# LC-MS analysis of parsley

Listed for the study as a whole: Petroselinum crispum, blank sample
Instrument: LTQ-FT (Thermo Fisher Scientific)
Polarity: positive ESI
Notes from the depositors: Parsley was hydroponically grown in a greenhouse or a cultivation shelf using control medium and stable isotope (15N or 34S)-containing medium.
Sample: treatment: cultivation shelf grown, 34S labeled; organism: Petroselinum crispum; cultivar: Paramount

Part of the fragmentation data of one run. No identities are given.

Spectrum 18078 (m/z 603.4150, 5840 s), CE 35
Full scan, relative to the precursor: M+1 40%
M/Z | 409.3363 | 410.4011
rel. int. | 100 | 22

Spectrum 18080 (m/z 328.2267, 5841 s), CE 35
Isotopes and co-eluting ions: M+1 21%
M/Z | 242.1382 | 258.3199 | 260.1757 | 268.2814 | 270.2956 | 284.3087 | 286.2023 | 287.3234 | 300.2055 | 309.2538 | 310.3321
rel. int. | 4 | 2 | 4 | 36 | 10 | 6 | 100 | 2 | 4 | 5 | 15

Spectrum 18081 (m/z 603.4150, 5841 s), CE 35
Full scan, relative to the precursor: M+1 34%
M/Z | 409.2902 | 584.4691
rel. int. | 100 | 3

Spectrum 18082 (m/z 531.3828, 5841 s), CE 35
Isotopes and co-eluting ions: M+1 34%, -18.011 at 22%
M/Z | 343.4148 | 345.3124 | 357.2800 | 359.3361 | 363.3430 | 373.4430 | 377.4379 | 387.4176 | 391.3699 | 403.3680 | 405.3763 | 432.3709 | 433.3214 | 443.4711 | 461.5021 | 471.4313 | 489.4385 | 501.5406 | 502.5504 | 503.5217 | 512.5629 | 513.4926
rel. int. | 5 | 8 | 4 | 5 | 6 | 9 | 4 | 8 | 5 | 5 | 5 | 4 | 7 | 5 | 6 | 100 | 83 | 4 | 7 | 5 | 6 | 12

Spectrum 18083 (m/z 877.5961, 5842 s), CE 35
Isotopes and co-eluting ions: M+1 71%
M/Z | 507.1391 | 545.5616 | 565.5076 | 581.5109 | 603.6290 | 621.7542 | 631.5968 | 687.5953 | 697.6635 | 715.6807 | 731.6670 | 733.7538 | 749.5524 | 757.6616 | 775.6595 | 815.7110 | 816.8999 | 817.7706 | 834.8470 | 835.5905 | 858.7932 | 859.6088
rel. int. | 10 | 9 | 11 | 11 | 12 | 9 | 14 | 12 | 10 | 40 | 9 | 15 | 13 | 66 | 69 | 10 | 49 | 100 | 19 | 47 | 30 | 20

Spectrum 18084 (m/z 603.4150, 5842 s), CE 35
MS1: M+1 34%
M/Z | 409.3408 | 410.3231
rel. int. | 100 | 20

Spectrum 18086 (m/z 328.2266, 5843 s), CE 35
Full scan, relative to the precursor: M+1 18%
M/Z | 242.2129 | 257.2413 | 258.2905 | 260.2098 | 268.2451 | 270.2833 | 271.3395 | 284.2481 | 286.3138 | 287.3062 | 300.3503 | 309.2759 | 310.2877
rel. int. | 4 | 2 | 2 | 3 | 43 | 13 | 2 | 6 | 100 | 2 | 3 | 5 | 15

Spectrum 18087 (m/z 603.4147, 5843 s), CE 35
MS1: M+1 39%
M/Z | 409.3184
rel. int. | 100

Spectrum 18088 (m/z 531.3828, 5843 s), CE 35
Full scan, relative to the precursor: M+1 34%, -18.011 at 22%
M/Z | 343.3772 | 345.3930 | 359.3572 | 363.3932 | 372.3667 | 373.3207 | 387.3760 | 389.4326 | 391.3565 | 403.4091 | 405.4648 | 419.3336 | 432.3449 | 433.3508 | 443.4966 | 461.5463 | 471.4553 | 489.4437 | 501.3751 | 502.4611 | 512.6224 | 513.5455
rel. int. | 5 | 8 | 5 | 7 | 5 | 10 | 10 | 5 | 7 | 5 | 6 | 5 | 7 | 8 | 6 | 6 | 100 | 96 | 5 | 9 | 6 | 11

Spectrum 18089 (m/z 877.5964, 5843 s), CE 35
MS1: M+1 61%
M/Z | 517.3613 | 547.4955 | 565.2339 | 579.5308 | 583.5707 | 603.6121 | 615.7725 | 647.6260 | 649.6862 | 687.7156 | 715.6922 | 733.0894 | 733.8804 | 757.5080 | 775.4353 | 776.0612 | 816.9009 | 817.6920 | 831.8208 | 835.5797 | 859.1133 | 859.9130
rel. int. | 9 | 11 | 13 | 9 | 9 | 11 | 11 | 14 | 9 | 9 | 41 | 10 | 11 | 46 | 44 | 9 | 45 | 100 | 10 | 48 | 36 | 23

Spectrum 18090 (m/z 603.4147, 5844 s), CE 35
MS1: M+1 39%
M/Z | 409.3058 | 410.4255
rel. int. | 100 | 23

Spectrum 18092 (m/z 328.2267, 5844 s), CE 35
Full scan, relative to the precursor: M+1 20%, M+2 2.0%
M/Z | 228.2481 | 242.2359 | 257.2823 | 260.2494 | 268.2624 | 270.2252 | 271.2119 | 284.2902 | 286.2722 | 300.3486 | 309.1583 | 310.2619
rel. int. | 2 | 4 | 2 | 3 | 44 | 11 | 3 | 5 | 100 | 4 | 6 | 16

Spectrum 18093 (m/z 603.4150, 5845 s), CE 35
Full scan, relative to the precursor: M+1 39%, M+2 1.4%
M/Z | 409.3571
rel. int. | 100

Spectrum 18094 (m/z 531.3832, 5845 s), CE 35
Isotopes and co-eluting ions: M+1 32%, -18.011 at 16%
M/Z | 261.3040 | 275.1412 | 345.3694 | 347.2598 | 359.2815 | 363.2891 | 373.3901 | 387.3917 | 389.3591 | 401.4778 | 403.3997 | 405.3819 | 432.3321 | 433.4667 | 461.5501 | 471.4298 | 489.4575 | 501.3596 | 502.5010 | 503.5946 | 512.5410 | 513.4869
rel. int. | 4 | 4 | 7 | 5 | 4 | 8 | 13 | 9 | 5 | 5 | 5 | 4 | 6 | 5 | 9 | 100 | 91 | 5 | 7 | 6 | 7 | 14

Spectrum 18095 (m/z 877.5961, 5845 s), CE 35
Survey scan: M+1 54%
M/Z | 533.6915 | 547.6231 | 565.4166 | 573.7033 | 587.5329 | 607.5530 | 615.1984 | 617.1358 | 663.5418 | 697.5543 | 715.1584 | 715.8380 | 733.7454 | 757.7351 | 775.8036 | 816.6607 | 817.7160 | 834.8934 | 835.7570 | 858.4814 | 859.3622 | 860.0090
rel. int. | 11 | 14 | 25 | 9 | 13 | 10 | 8 | 8 | 10 | 22 | 11 | 22 | 14 | 33 | 52 | 35 | 100 | 17 | 48 | 13 | 23 | 11

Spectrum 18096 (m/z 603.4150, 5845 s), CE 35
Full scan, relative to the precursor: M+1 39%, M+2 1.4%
M/Z | 409.3353 | 410.3821
rel. int. | 100 | 20

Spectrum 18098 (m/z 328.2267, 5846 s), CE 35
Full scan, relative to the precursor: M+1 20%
M/Z | 242.2263 | 260.2290 | 268.2567 | 270.2471 | 284.2475 | 286.3099 | 287.3432 | 300.2913 | 309.2225 | 310.2990
rel. int. | 4 | 3 | 38 | 11 | 5 | 100 | 2 | 4 | 7 | 16

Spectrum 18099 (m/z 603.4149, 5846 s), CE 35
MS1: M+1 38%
M/Z | 409.3275
rel. int. | 100

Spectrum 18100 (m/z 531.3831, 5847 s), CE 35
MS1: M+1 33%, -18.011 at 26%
M/Z | 247.2222 | 345.2449 | 357.3291 | 359.3661 | 373.3115 | 377.3043 | 387.4227 | 389.3868 | 391.4006 | 403.4299 | 405.3975 | 432.4783 | 433.3583 | 460.4219 | 461.4838 | 471.4022 | 473.4696 | 489.5007 | 502.5016 | 503.4865 | 512.5197 | 513.4641
rel. int. | 4 | 8 | 4 | 6 | 9 | 4 | 11 | 4 | 7 | 7 | 7 | 4 | 9 | 4 | 7 | 100 | 5 | 95 | 5 | 5 | 6 | 14

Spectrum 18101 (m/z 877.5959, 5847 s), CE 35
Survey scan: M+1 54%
M/Z | 547.4287 | 549.4032 | 565.5455 | 589.7216 | 613.5195 | 647.6669 | 689.6105 | 697.6027 | 702.0415 | 705.7669 | 715.7703 | 733.7526 | 757.7567 | 775.5228 | 788.1915 | 793.5710 | 816.7318 | 817.6076 | 835.0151 | 835.7150 | 858.8126 | 859.6573
rel. int. | 21 | 9 | 26 | 13 | 9 | 16 | 10 | 14 | 9 | 13 | 18 | 14 | 36 | 46 | 9 | 12 | 29 | 100 | 11 | 27 | 16 | 10

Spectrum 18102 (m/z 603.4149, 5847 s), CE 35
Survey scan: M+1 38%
M/Z | 409.3447 | 410.3113
rel. int. | 100 | 23

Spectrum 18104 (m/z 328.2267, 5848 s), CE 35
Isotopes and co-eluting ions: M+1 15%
M/Z | 242.1923 | 258.2812 | 260.1671 | 268.2618 | 270.2429 | 284.2681 | 286.3127 | 287.3337 | 300.2657 | 309.1859 | 310.3162
rel. int. | 3 | 3 | 4 | 44 | 12 | 7 | 100 | 2 | 4 | 7 | 18

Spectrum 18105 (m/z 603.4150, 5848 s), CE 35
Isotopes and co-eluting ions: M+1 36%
M/Z | 409.2921
rel. int. | 100

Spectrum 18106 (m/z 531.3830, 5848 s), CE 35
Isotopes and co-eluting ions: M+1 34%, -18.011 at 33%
M/Z | 345.3848 | 347.3792 | 359.3665 | 363.3679 | 373.3414 | 375.4063 | 387.3978 | 391.3657 | 401.4902 | 405.3962 | 415.4908 | 417.2116 | 432.3521 | 433.4531 | 461.4365 | 471.4527 | 473.5125 | 489.4425 | 502.5344 | 503.5680 | 512.6511 | 513.5002
rel. int. | 9 | 4 | 6 | 6 | 9 | 4 | 10 | 6 | 4 | 4 | 4 | 4 | 5 | 9 | 7 | 100 | 7 | 82 | 7 | 5 | 8 | 13

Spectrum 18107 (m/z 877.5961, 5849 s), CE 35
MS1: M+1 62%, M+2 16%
M/Z | 462.9628 | 489.3643 | 547.4364 | 565.6928 | 587.6307 | 605.5301 | 645.7662 | 647.1700 | 654.5280 | 707.4725 | 715.5351 | 729.3950 | 733.8128 | 757.6765 | 775.6339 | 816.8305 | 817.6602 | 834.7381 | 835.5241 | 841.3491 | 858.5899 | 859.5251
rel. int. | 13 | 12 | 20 | 17 | 10 | 12 | 12 | 9 | 11 | 9 | 21 | 21 | 11 | 53 | 68 | 43 | 100 | 18 | 32 | 11 | 33 | 66

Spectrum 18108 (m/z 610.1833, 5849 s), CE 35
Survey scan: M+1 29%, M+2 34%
M/Z | 221.0960 | 251.0157 | 267.1015 | 281.0779 | 284.9987 | 355.1353 | 371.1042 | 415.1426 | 549.3621 | 577.1121 | 591.5486
rel. int. | 4 | 2 | 19 | 10 | 3 | 100 | 5 | 3 | 4 | 3 | 4

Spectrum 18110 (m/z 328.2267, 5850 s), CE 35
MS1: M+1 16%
M/Z | 228.0949 | 242.2454 | 244.1708 | 260.2766 | 268.2484 | 270.2557 | 284.2930 | 285.2491 | 286.2740 | 300.3398 | 309.2602 | 310.2938
rel. int. | 2 | 4 | 2 | 2 | 44 | 12 | 5 | 7 | 100 | 4 | 8 | 18

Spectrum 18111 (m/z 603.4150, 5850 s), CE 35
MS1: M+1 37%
M/Z | 409.3140
rel. int. | 100

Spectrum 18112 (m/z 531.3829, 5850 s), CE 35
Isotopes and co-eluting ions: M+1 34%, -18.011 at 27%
M/Z | 305.3164 | 345.3814 | 347.3816 | 363.3276 | 373.3690 | 387.4694 | 391.4393 | 401.3779 | 405.3786 | 419.4860 | 432.3608 | 433.4474 | 443.4833 | 447.5267 | 461.5035 | 471.4515 | 489.5211 | 501.5448 | 502.4797 | 503.4964 | 512.5273 | 513.4952
rel. int. | 5 | 9 | 5 | 9 | 11 | 10 | 6 | 5 | 5 | 5 | 7 | 10 | 8 | 5 | 8 | 100 | 87 | 7 | 8 | 5 | 9 | 18

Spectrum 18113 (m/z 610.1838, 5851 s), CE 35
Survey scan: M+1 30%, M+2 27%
M/Z | 221.0472 | 267.0349 | 281.1088 | 285.0784 | 355.1170 | 370.9968 | 415.2523 | 549.4915 | 577.1306 | 591.4388 | 592.5958
rel. int. | 6 | 17 | 9 | 3 | 100 | 5 | 2 | 2 | 3 | 5 | 3

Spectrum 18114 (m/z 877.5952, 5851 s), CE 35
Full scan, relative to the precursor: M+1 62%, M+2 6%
M/Z | 533.4397 | 547.3604 | 565.5826 | 583.4975 | 589.5942 | 687.3078 | 688.2545 | 689.4607 | 697.5297 | 715.7167 | 757.6772 | 773.6093 | 774.8931 | 775.5327 | 785.7739 | 816.8898 | 817.7079 | 835.4438 | 840.6711 | 859.0578 | 859.7888 | 861.9318
rel. int. | 36 | 37 | 61 | 38 | 23 | 51 | 26 | 42 | 19 | 42 | 92 | 19 | 19 | 100 | 19 | 53 | 98 | 38 | 35 | 99 | 70 | 24

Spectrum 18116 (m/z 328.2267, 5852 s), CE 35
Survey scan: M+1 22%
M/Z | 183.0442 | 242.1746 | 260.3039 | 268.2315 | 270.2574 | 271.2865 | 284.2544 | 286.3242 | 300.2926 | 309.3119 | 310.3114
rel. int. | 2 | 4 | 4 | 41 | 11 | 2 | 5 | 100 | 4 | 11 | 20

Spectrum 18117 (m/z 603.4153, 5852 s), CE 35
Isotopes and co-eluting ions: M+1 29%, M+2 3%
M/Z | 409.3265 | 584.5559 | 585.5276
rel. int. | 100 | 3 | 3

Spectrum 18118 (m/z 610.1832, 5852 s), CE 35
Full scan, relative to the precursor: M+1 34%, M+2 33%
M/Z | 221.1628 | 251.0648 | 267.1170 | 281.1785 | 284.9252 | 355.1329 | 371.0519 | 415.1228 | 549.4234 | 576.9230 | 591.5005
rel. int. | 5 | 2 | 19 | 9 | 3 | 100 | 6 | 2 | 3 | 2 | 4

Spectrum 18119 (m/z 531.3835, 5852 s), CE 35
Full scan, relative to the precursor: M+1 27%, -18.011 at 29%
M/Z | 329.3947 | 345.4219 | 347.3698 | 357.3455 | 359.4256 | 363.3184 | 373.3196 | 387.3521 | 389.4362 | 401.3159 | 403.4203 | 433.3773 | 443.5298 | 453.0853 | 471.5026 | 473.4873 | 485.3608 | 488.3927 | 489.5309 | 502.6039 | 512.7255 | 513.5491
rel. int. | 6 | 6 | 5 | 5 | 4 | 8 | 9 | 11 | 6 | 5 | 6 | 6 | 7 | 5 | 100 | 25 | 5 | 5 | 83 | 8 | 9 | 19

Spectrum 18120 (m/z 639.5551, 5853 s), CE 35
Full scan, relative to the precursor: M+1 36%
M/Z | 204.9316 | 219.0410 | 369.2346 | 371.4474 | 373.2734 | 386.7164 | 387.3766 | 389.3242 | 390.4492 | 393.2759 | 405.0684 | 407.0660 | 521.3943 | 579.3133 | 580.5973 | 589.3907 | 593.4193 | 603.4181 | 607.2517 | 611.6386 | 620.6462 | 621.5338
rel. int. | 15 | 8 | 26 | 13 | 9 | 13 | 31 | 100 | 7 | 7 | 11 | 58 | 8 | 8 | 8 | 9 | 12 | 18 | 16 | 31 | 39 | 98

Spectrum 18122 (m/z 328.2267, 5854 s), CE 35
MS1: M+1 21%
M/Z | 183.2018 | 228.2706 | 242.2657 | 244.2246 | 260.2250 | 268.2779 | 270.2545 | 284.2523 | 286.2770 | 300.3660 | 309.2384 | 310.3042
rel. int. | 2 | 2 | 3 | 2 | 4 | 43 | 14 | 7 | 100 | 3 | 12 | 22

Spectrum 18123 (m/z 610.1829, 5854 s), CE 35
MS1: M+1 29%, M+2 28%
M/Z | 221.1367 | 267.0900 | 281.1387 | 284.9996 | 355.1110 | 371.0922 | 549.3826 | 577.1646 | 591.4783
rel. int. | 6 | 18 | 8 | 3 | 100 | 4 | 2 | 2 | 4

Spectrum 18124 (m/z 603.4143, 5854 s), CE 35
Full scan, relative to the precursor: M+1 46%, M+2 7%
M/Z | 409.2942 | 584.5667 | 585.5329
rel. int. | 100 | 2 | 4

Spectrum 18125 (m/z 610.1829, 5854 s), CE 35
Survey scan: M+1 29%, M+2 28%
M/Z | 221.0361 | 267.0068 | 268.0655 | 281.1118 | 285.0397 | 355.1190 | 356.0947 | 370.9474 | 576.9324
rel. int. | 7 | 17 | 3 | 11 | 4 | 100 | 28 | 5 | 2

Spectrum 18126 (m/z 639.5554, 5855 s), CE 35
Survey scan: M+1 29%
M/Z | 187.1629 | 205.1341 | 219.1641 | 271.1691 | 309.1766 | 341.3430 | 365.3507 | 369.3428 | 387.2623 | 389.3289 | 406.3209 | 406.9745 | 430.0406 | 491.5337 | 576.5865 | 579.3382 | 593.3110 | 607.5822 | 609.9791 | 611.6491 | 620.8849 | 621.5930
rel. int. | 7 | 7 | 7 | 6 | 6 | 7 | 6 | 8 | 51 | 100 | 17 | 62 | 11 | 5 | 6 | 17 | 9 | 8 | 8 | 25 | 47 | 95

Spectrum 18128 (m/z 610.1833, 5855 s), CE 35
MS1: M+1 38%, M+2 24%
M/Z | 221.0719 | 267.0295 | 281.1804 | 284.9311 | 355.1083 | 371.0068 | 415.1570 | 577.0243 | 591.5251
rel. int. | 5 | 18 | 10 | 2 | 100 | 5 | 2 | 2 | 4

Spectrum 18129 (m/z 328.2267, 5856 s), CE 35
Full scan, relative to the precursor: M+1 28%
M/Z | 242.2222 | 258.3060 | 260.3079 | 268.2675 | 270.2350 | 271.2134 | 284.2249 | 285.2626 | 286.2773 | 309.2743 | 310.2637
rel. int. | 4 | 2 | 4 | 41 | 12 | 3 | 4 | 6 | 100 | 16 | 23

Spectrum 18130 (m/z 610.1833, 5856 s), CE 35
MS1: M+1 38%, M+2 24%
M/Z | 221.0251 | 267.0264 | 268.1341 | 281.1151 | 282.1524 | 284.9755 | 355.1393 | 356.1851 | 371.0059 | 577.0851 | 592.7166
rel. int. | 5 | 17 | 3 | 10 | 2 | 3 | 100 | 26 | 3 | 2 | 3

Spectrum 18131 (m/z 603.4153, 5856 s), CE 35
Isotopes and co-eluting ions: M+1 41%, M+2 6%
M/Z | 409.3371 | 584.6709 | 585.5583
rel. int. | 100 | 3 | 5

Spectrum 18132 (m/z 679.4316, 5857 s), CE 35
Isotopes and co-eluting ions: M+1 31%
M/Z | 399.4386 | 419.4843 | 485.5655 | 493.2474 | 497.5575 | 507.4928 | 514.1337 | 519.5668 | 521.5637 | 537.1315 | 569.5532 | 591.5501 | 605.4857 | 615.5002 | 619.4886 | 621.6112 | 623.3361 | 629.3990 | 633.0071 | 643.5806 | 660.8460 | 661.5067
rel. int. | 5 | 6 | 53 | 7 | 6 | 16 | 5 | 5 | 15 | 5 | 5 | 5 | 5 | 9 | 15 | 7 | 6 | 6 | 15 | 30 | 31 | 100

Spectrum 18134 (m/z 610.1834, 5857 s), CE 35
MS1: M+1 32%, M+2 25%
M/Z | 221.1304 | 251.0518 | 267.1134 | 281.0875 | 284.9930 | 355.1046 | 371.0217 | 591.4925
rel. int. | 6 | 2 | 18 | 11 | 3 | 100 | 5 | 3

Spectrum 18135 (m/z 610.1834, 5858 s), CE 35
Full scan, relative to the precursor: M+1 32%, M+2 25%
M/Z | 221.1201 | 267.0407 | 268.1033 | 281.0701 | 282.1401 | 284.9820 | 355.1146 | 356.1415 | 371.0222 | 577.0006 | 592.6429
rel. int. | 5 | 16 | 5 | 8 | 2 | 2 | 100 | 30 | 5 | 2 | 2

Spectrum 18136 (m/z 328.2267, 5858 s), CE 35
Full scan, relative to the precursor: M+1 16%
M/Z | 129.0472 | 143.0343 | 213.2396 | 227.1195 | 228.1893 | 242.2315 | 244.1715 | 249.2452 | 258.2927 | 268.2618 | 270.1919 | 271.2416 | 284.2454 | 285.2686 | 286.2848 | 300.3127 | 309.2581 | 310.3113
rel. int. | 3 | 2 | 2 | 2 | 2 | 4 | 2 | 3 | 2 | 42 | 12 | 2 | 6 | 8 | 100 | 4 | 29 | 30

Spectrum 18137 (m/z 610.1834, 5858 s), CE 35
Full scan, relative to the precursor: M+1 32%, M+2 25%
M/Z | 221.1429 | 222.0813 | 251.0887 | 267.0040 | 268.0303 | 269.0524 | 281.1382 | 282.1756 | 283.1216 | 284.9173 | 355.1516 | 356.1591 | 357.1939 | 371.0519 | 372.0933 | 373.1051 | 416.1310 | 577.9246 | 579.1387 | 593.5410 | 594.5484
rel. int. | 8 | 5 | 3 | 20 | 13 | 8 | 11 | 7 | 6 | 4 | 89 | 100 | 50 | 5 | 5 | 3 | 2 | 5 | 2 | 8 | 4

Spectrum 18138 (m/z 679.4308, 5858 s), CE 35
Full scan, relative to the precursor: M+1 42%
M/Z | 237.1465 | 349.4125 | 363.2865 | 399.2300 | 485.5434 | 514.5998 | 521.3557 | 549.5775 | 563.3751 | 578.5268 | 590.6526 | 597.3096 | 616.7584 | 617.6141 | 619.5870 | 620.8254 | 632.9682 | 634.8530 | 643.5888 | 660.7758 | 661.5241 | 662.6357
rel. int. | 7 | 7 | 6 | 5 | 43 | 6 | 22 | 9 | 6 | 9 | 6 | 5 | 6 | 11 | 19 | 6 | 7 | 8 | 34 | 53 | 100 | 13

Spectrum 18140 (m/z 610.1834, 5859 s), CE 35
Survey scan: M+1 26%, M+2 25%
M/Z | 221.1653 | 267.1087 | 281.1405 | 285.0262 | 355.1357 | 371.0194 | 415.0645 | 576.9517
rel. int. | 6 | 19 | 9 | 3 | 100 | 4 | 2 | 2

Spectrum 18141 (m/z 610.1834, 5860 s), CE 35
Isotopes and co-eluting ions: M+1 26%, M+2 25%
M/Z | 221.1211 | 267.0215 | 268.0372 | 281.1132 | 282.1357 | 284.9710 | 355.0771 | 356.1241 | 371.0043 | 592.6143
rel. int. | 5 | 17 | 3 | 11 | 2 | 3 | 100 | 27 | 6 | 2

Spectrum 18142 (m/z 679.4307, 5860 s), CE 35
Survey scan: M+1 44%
M/Z | 301.2521 | 367.6616 | 417.4565 | 419.1746 | 485.5509 | 497.3837 | 515.6534 | 521.5054 | 526.5405 | 577.6743 | 603.3550 | 609.9287 | 619.6889 | 621.6170 | 622.8066 | 633.8252 | 635.4200 | 643.5138 | 651.3826 | 660.5577 | 661.3904 | 662.4097
rel. int. | 5 | 4 | 4 | 5 | 37 | 10 | 4 | 17 | 6 | 4 | 5 | 5 | 9 | 7 | 4 | 5 | 8 | 19 | 5 | 19 | 100 | 6

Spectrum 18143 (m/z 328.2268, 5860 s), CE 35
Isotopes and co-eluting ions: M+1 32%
M/Z | 111.1374 | 129.0885 | 143.0817 | 155.0658 | 183.0982 | 199.1714 | 213.0423 | 227.1469 | 242.2551 | 249.2267 | 268.2432 | 271.2783 | 281.2254 | 284.3097 | 286.3099 | 291.2899 | 300.3697 | 309.2883 | 310.2850
rel. int. | 3 | 4 | 4 | 2 | 3 | 2 | 5 | 4 | 5 | 6 | 45 | 2 | 2 | 7 | 100 | 3 | 3 | 57 | 36

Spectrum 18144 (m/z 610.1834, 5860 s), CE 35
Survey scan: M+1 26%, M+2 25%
M/Z | 221.0543 | 222.1526 | 267.0184 | 268.0114 | 269.1200 | 281.0768 | 282.1529 | 283.1880 | 285.0446 | 355.1734 | 356.1704 | 357.1570 | 371.0519 | 372.0634 | 373.0184 | 551.4709 | 577.9417 | 579.1149 | 593.4918 | 594.7121
rel. int. | 8 | 4 | 21 | 12 | 8 | 12 | 6 | 3 | 5 | 100 | 97 | 51 | 5 | 5 | 2 | 2 | 2 | 3 | 7 | 3

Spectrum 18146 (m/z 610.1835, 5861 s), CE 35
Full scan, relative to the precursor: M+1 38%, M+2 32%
M/Z | 221.0296 | 267.0435 | 281.0787 | 285.0523 | 355.1373 | 371.1150 | 415.0589 | 577.0253 | 591.4156
rel. int. | 5 | 20 | 10 | 3 | 100 | 4 | 2 | 3 | 3

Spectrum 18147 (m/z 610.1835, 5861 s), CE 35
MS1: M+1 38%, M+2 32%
M/Z | 221.0572 | 266.9860 | 268.0657 | 281.0407 | 355.0961 | 356.1291 | 371.0372
rel. int. | 5 | 15 | 4 | 8 | 100 | 24 | 4

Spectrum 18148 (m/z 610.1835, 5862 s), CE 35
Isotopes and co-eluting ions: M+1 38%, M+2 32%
M/Z | 221.0866 | 222.1857 | 250.9896 | 266.9991 | 268.0176 | 269.0726 | 281.1110 | 282.1479 | 283.2012 | 284.9204 | 355.0764 | 356.1413 | 357.1091 | 370.8958 | 372.0237 | 373.1108 | 416.1077 | 417.1917 | 578.0116 | 593.5990
rel. int. | 6 | 3 | 3 | 21 | 12 | 7 | 10 | 7 | 5 | 3 | 87 | 100 | 43 | 4 | 4 | 2 | 2 | 2 | 2 | 6

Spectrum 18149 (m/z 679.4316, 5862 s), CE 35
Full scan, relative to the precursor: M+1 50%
M/Z | 335.2374 | 375.3821 | 473.4351 | 485.4734 | 487.4697 | 504.3423 | 506.4387 | 511.5302 | 514.5288 | 521.4673 | 547.4382 | 550.6384 | 617.6203 | 619.6903 | 620.8074 | 621.6625 | 635.2246 | 643.5323 | 644.5889 | 647.4172 | 660.6808 | 661.5098
rel. int. | 7 | 5 | 9 | 21 | 7 | 5 | 7 | 8 | 7 | 31 | 8 | 6 | 7 | 7 | 7 | 13 | 16 | 25 | 6 | 8 | 44 | 100

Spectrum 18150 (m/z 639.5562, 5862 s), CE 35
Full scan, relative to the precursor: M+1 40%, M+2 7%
M/Z | 204.9517 | 219.1394 | 345.3130 | 359.2545 | 369.2779 | 371.3115 | 387.3204 | 389.3997 | 405.1804 | 406.9879 | 412.9190 | 523.4984 | 579.4866 | 581.5297 | 583.3419 | 602.8942 | 603.7364 | 606.7203 | 609.5588 | 611.4800 | 620.6759 | 621.5508
rel. int. | 7 | 7 | 7 | 6 | 22 | 16 | 31 | 100 | 6 | 58 | 6 | 7 | 7 | 8 | 7 | 8 | 6 | 6 | 9 | 27 | 42 | 71

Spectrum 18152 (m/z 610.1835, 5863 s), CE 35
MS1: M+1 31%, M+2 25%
M/Z | 221.1459 | 267.0380 | 281.2154 | 284.9792 | 355.2263 | 371.1166 | 415.1525 | 577.0924
rel. int. | 5 | 17 | 9 | 3 | 100 | 5 | 3 | 3

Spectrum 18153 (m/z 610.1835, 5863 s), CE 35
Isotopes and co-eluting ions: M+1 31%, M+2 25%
M/Z | 221.0805 | 267.0214 | 268.0778 | 281.1349 | 284.9132 | 355.1294 | 356.1387 | 371.0426 | 592.6711
rel. int. | 6 | 15 | 4 | 9 | 3 | 100 | 28 | 5 | 3
